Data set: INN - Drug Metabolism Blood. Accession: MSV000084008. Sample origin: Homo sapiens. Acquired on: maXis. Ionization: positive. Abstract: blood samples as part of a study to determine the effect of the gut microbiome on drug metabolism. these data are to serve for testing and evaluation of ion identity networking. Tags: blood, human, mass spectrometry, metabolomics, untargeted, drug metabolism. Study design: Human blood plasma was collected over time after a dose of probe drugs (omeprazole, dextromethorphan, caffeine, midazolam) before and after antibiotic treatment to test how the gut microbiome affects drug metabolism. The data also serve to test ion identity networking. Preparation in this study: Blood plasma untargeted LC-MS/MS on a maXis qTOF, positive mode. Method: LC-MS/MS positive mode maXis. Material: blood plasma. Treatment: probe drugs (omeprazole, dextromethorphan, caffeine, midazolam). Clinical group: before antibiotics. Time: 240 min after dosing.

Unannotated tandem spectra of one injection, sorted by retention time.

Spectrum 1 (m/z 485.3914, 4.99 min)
<mz_values>139.147 163.112 253.248 293.268 319.282 347.250 383.289 403.972 405.338 413.345 430.336 431.351 465.361 483.309</mz_values>
<intensity_values>4920 4603 5079 4603 5079 6506 5872 6347 4762 5554 7140 9999 7774 5554</intensity_values>

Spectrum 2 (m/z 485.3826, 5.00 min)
<mz_values>99.079 107.085 113.096 184.886 191.178 195.138 204.151 277.221 388.329 396.879 413.344 418.701 467.380 482.347</mz_values>
<intensity_values>6419 6985 6797 7548 7170 6608 6608 7548 7359 6608 9059 8114 9999 9437</intensity_values>

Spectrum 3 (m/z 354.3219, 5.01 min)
<mz_values>88.026 98.107 99.061 117.102 129.070 131.087 135.084 144.988 215.071 246.227 313.291 313.834 331.303 336.924</mz_values>
<intensity_values>921 1227 2531 972 1791 1125 921 1074 1227 895 2251 895 9999 844</intensity_values>

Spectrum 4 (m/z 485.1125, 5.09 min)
<mz_values>93.071 122.104 135.119 151.111 171.140 179.178 184.864 257.150 299.261 342.172 419.352 438.057 478.907 485.118</mz_values>
<intensity_values>1163 907 1372 1442 1976 861 930 837 1186 861 1372 907 1139 9999</intensity_values>

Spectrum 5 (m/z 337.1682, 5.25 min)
<mz_values>183.028 185.013 193.049 199.003 199.026 200.006 203.024 225.041 226.050 227.027 235.109 253.079 295.118 337.167</mz_values>
<intensity_values>1404 2464 1633 1548 1376 1633 1805 3496 2035 1891 1404 1691 1833 9999</intensity_values>

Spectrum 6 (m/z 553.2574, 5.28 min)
<mz_values>123.119 153.125 170.998 172.001 225.018 289.153 307.264 327.306 387.756 402.327 446.723 550.634 551.631 553.258</mz_values>
<intensity_values>1055 738 844 844 765 844 818 792 818 871 1267 3640 3852 9999</intensity_values>

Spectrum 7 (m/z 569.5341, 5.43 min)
<mz_values>184.889 282.284 283.287 313.287 317.251 525.308 527.303 529.293 551.522 552.540 558.450 566.565 567.397 569.536</mz_values>
<intensity_values>373 270 395 481 313 373 973 287 427 389 276 335 497 9999</intensity_values>

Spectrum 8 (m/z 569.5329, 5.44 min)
<mz_values>240.243 284.298 337.309 455.793 527.303 528.325 531.443 549.458 550.453 550.492 551.524 557.456 567.403 569.535</mz_values>
<intensity_values>432 700 443 420 572 548 747 548 688 432 654 525 700 9999</intensity_values>

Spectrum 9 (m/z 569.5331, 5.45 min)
<mz_values>137.056 165.125 175.095 202.025 235.212 243.175 247.127 475.175 526.312 530.310 531.436 567.363 567.399 569.534</mz_values>
<intensity_values>641 753 657 625 657 609 593 609 1138 609 1122 817 961 9999</intensity_values>

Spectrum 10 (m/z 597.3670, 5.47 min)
<mz_values>305.136 373.182 375.182 376.195 388.205 389.177 391.201 392.205 393.196 397.321 552.184 561.234 595.547 597.368</mz_values>
<intensity_values>995 3034 1893 1019 1165 1189 9999 2549 2063 922 1189 1529 3083 4392</intensity_values>

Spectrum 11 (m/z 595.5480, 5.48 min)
<mz_values>203.135 277.226 279.236 373.192 389.344 391.193 405.376 457.113 557.457 575.457 577.535 578.540 593.419 595.549</mz_values>
<intensity_values>1235 1284 1852 1777 1333 3357 1900 1185 1728 1852 2346 1284 1160 9999</intensity_values>

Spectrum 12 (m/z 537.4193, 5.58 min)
<mz_values>157.154 223.168 245.230 252.988 263.240 279.236 281.248 363.304 416.175 476.388 506.425 521.428 535.395 537.413</mz_values>
<intensity_values>1528 1597 1459 1632 1944 1493 2014 1736 1632 1666 1632 1979 6249 9999</intensity_values>

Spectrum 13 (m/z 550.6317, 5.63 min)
<mz_values>135.115 178.166 193.190 219.176 341.304 361.006 384.316 443.255 479.156 489.423 531.461 547.384 547.439 550.631</mz_values>
<intensity_values>1374 1512 1168 1100 1168 1100 1237 1168 1134 1237 1168 1924 1203 9999</intensity_values>

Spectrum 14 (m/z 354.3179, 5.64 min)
<mz_values>75.026 89.041 99.059 103.052 113.081 131.088 145.106 163.109 311.281 313.296 331.305 332.309 333.309 354.322</mz_values>
<intensity_values>1708 1312 1625 937 1063 1125 833 854 1000 3999 9999 3501 1042 3125</intensity_values>

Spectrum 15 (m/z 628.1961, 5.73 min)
<mz_values>223.064 225.043 281.052 299.061 331.104 341.023 343.102 355.072 356.071 359.036 371.103 372.102 373.102 374.105</mz_values>
<intensity_values>3088 1315 1361 902 1009 810 841 9999 3393 917 8422 1162 978 978</intensity_values>

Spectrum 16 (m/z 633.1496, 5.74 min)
<mz_values>225.077 261.150 287.016 331.102 332.102 357.072 372.098 373.093 448.119 602.250 630.243 631.403 631.447 633.153</mz_values>
<intensity_values>488 500 535 790 628 1767 1488 547 570 535 1081 826 756 9999</intensity_values>

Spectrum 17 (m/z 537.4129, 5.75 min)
<mz_values>135.123 197.190 245.155 255.237 267.001 320.694 321.229 339.251 340.257 350.193 372.992 489.662 534.956 537.412</mz_values>
<intensity_values>453 597 431 564 674 442 1127 2364 519 420 431 619 431 9999</intensity_values>

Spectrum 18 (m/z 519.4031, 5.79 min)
<mz_values>83.085 125.059 219.142 223.170 239.164 240.164 303.232 333.083 377.252 391.356 445.417 506.432 517.388 519.402</mz_values>
<intensity_values>566 458 458 771 9999 1252 1699 482 783 602 458 506 1036 8554</intensity_values>

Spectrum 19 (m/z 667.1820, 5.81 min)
<mz_values>327.369 332.108 343.114 439.302 583.212 609.420 629.175 631.167 632.172 633.165 649.178 663.154 664.159 667.190</mz_values>
<intensity_values>782 873 927 818 782 1055 1218 9999 7182 1363 945 964 1255 1490</intensity_values>

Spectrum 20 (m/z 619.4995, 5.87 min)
<mz_values>184.893 337.236 338.245 339.248 351.960 353.091 353.159 393.970 477.989 540.005 616.468 617.405 617.476 619.491</mz_values>
<intensity_values>517 1140 469 757 603 489 431 1006 613 3725 1265 766 9999 7309</intensity_values>

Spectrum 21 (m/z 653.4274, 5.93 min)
<mz_values>173.007 190.907 353.158 371.177 372.177 375.175 376.192 389.204 390.179 391.198 392.196 393.202 541.419 653.429</mz_values>
<intensity_values>1927 1355 1385 1716 1716 2981 1806 1326 1295 9999 1445 2350 1295 3161</intensity_values>

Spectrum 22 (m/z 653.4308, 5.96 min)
<mz_values>284.087 371.172 373.190 376.194 389.188 391.203 392.206 393.197 406.822 485.368 509.296 595.423 610.411 653.429</mz_values>
<intensity_values>1071 1964 1853 893 1562 9999 1473 3816 893 1227 1384 915 1116 1875</intensity_values>

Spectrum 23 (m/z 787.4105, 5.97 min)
<mz_values>161.974 184.074 185.081 186.075 284.812 445.381 450.715 615.456 617.472 619.487 620.488 621.527 783.572 784.576</mz_values>
<intensity_values>415 9999 589 599 589 444 502 415 928 6210 1276 560 1178 657</intensity_values>

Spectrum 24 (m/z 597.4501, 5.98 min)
<mz_values>125.126 167.111 277.247 279.235 281.239 297.244 299.259 317.287 455.318 579.493 580.501 580.557 594.482 597.454</mz_values>
<intensity_values>1188 812 832 2773 950 1247 1485 812 1247 1188 1208 851 832 9999</intensity_values>

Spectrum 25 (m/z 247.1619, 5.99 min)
<mz_values>124.087 125.090 148.084 165.117 175.091 189.116 206.139 207.146</mz_values>
<intensity_values>9999 1217 714 1269 397 1111 423 317</intensity_values>

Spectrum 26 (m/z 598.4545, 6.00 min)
<mz_values>125.129 158.967 203.130 263.241 299.261 301.212 302.219 319.223 320.214 555.363 579.491 580.487 596.596 598.453</mz_values>
<intensity_values>3659 3903 5446 5775 6831 5365 5284 9918 5284 4309 4796 3740 7806 9999</intensity_values>

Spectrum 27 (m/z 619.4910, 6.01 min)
<mz_values>216.922 319.224 337.231 339.252 340.255 341.151 393.978 455.984 475.991 477.987 540.004 616.480 617.472 619.492</mz_values>
<intensity_values>216 375 432 1544 259 266 411 255 244 475 669 390 2143 9999</intensity_values>

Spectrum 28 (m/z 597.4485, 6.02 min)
<mz_values>139.116 171.101 263.249 279.229 301.215 319.220 327.272 420.397 559.463 561.486 562.519 579.504 580.507 597.448</mz_values>
<intensity_values>1526 1806 1682 2212 2398 3613 1557 1682 1526 3986 1744 3957 1495 9999</intensity_values>

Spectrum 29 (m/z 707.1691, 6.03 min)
<mz_values>144.920 184.076 297.063 357.069 359.039 361.023 371.104 398.197 404.751 515.091 644.265 649.568 703.564 707.167</mz_values>
<intensity_values>312 980 329 414 338 329 372 304 304 296 397 372 726 9999</intensity_values>

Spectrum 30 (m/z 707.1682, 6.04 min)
<mz_values>184.072 209.039 297.078 299.059 300.064 357.077 371.106 372.099 373.108 377.266 433.088 447.131 705.526 707.166</mz_values>
<intensity_values>698 205 292 246 224 214 525 502 620 219 233 242 310 9999</intensity_values>
